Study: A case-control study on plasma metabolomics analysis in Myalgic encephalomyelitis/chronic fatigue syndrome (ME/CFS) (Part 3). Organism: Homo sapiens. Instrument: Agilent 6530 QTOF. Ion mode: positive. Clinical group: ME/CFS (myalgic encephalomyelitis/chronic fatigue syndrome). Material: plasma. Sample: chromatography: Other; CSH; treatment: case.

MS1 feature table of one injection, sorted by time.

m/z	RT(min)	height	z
455.189	0.56	7.6e3	-
276.190	0.57	3.7e3	-
350.252	0.58	4.6e3	-
280.162	0.59	5.3e3	-
148.090	0.59	2.3e3	-
329.313	0.60	6.1e3	-
138.125	0.60	5.4e3	-
301.286	0.60	3.5e3	-
202.067	0.60	2.2e3	-
139.121	0.61	4.2e3	-
239.147	0.61	3.4e3	-
308.213	0.61	2.4e3	-
283.181	0.61	4.7e3	-
300.146	0.62	1.0e4	-
439.350	0.62	3.4e3	-
150.106	0.62	3.0e3	-
224.128	0.63	3.5e3	-
253.229	0.63	2.7e3	-
380.280	0.63	2.5e3	-
327.263	0.64	9.3e3	-
140.079	0.64	2.7e3	-
257.170	0.65	4.5e3	-
254.212	0.65	4.2e3	-
228.106	0.65	3.5e3	-
302.144	0.65	3.2e3	-
136.071	0.65	3.0e3	-
301.146	0.66	5.4e3	-
135.081	0.66	4.6e3	-
222.120	0.66	2.8e3	-
189.061	0.66	2.4e3	-
342.263	0.66	5.0e3	-
241.218	0.66	3.8e3	-
391.279	0.66	2.8e3	-
242.121	0.67	5.6e3	-
152.054	0.67	3.7e3	-
343.292	0.68	9.6e3	-
367.261	0.68	2.7e3	-
217.105	0.69	2.6e3	-
200.075	0.70	6.6e3	-
373.249	0.70	6.6e3	1
162.112	0.70	3.0e3	-
276.197	0.71	4.5e3	-
218.119	0.71	2.9e3	-
168.113	0.71	2.5e3	-
196.134	0.71	2.3e3	-
123.086	0.72	2.3e3	-
189.060	0.73	2.4e3	-
130.101	0.74	3.0e3	-
162.118	0.75	3.8e3	-
256.229	0.76	5.4e3	-
368.278	0.76	4.1e3	-
218.127	0.76	2.3e3	-
356.279	0.76	6.1e3	-
214.090	0.76	4.4e3	-
270.022	0.76	3.1e3	-
253.236	0.76	2.3e3	-
283.256	0.77	3.4e3	-
301.284	0.77	2.8e3	-
344.280	0.78	8.1e3	-
363.263	0.78	6.6e3	-
437.371	0.78	3.6e3	-
140.073	0.78	2.6e3	-
139.122	0.79	3.9e3	-
420.274	0.79	3.8e3	-
399.330	0.79	2.5e3	-
125.087	0.80	7.3e3	-
453.227	0.80	2.5e3	-
276.203	0.81	2.8e3	-
383.323	0.81	2.3e3	-
241.217	0.82	4.4e3	-
228.266	0.83	5.9e3	-
152.054	0.83	3.1e3	-
246.240	0.83	2.9e3	-
550.928	0.83	2.4e3	-
230.139	0.84	8.6e3	-
351.314	0.84	2.5e3	-
312.157	0.84	2.5e3	-
348.311	0.84	2.3e3	-
189.060	0.85	2.3e3	-
308.205	0.85	2.2e3	-
222.116	0.85	3.5e3	-
272.258	0.86	9.0e3	-
430.886	0.86	6.5e3	-
283.261	0.86	4.0e3	-
380.276	0.86	3.1e3	-
140.076	0.87	2.7e3	-
162.112	0.87	2.6e3	-
237.172	0.87	2.5e3	-
283.175	0.87	2.4e3	-
273.164	0.87	2.4e3	-
226.209	0.88	4.5e3	-
139.120	0.88	3.9e3	-
270.022	0.88	3.1e3	-
212.191	0.89	4.0e3	-
230.246	0.90	7.6e3	-
370.294	0.90	7.2e3	-
138.125	0.90	4.7e3	-
228.107	0.90	3.7e3	-
323.196	0.91	6.0e3	-
167.097	0.91	2.7e3	-
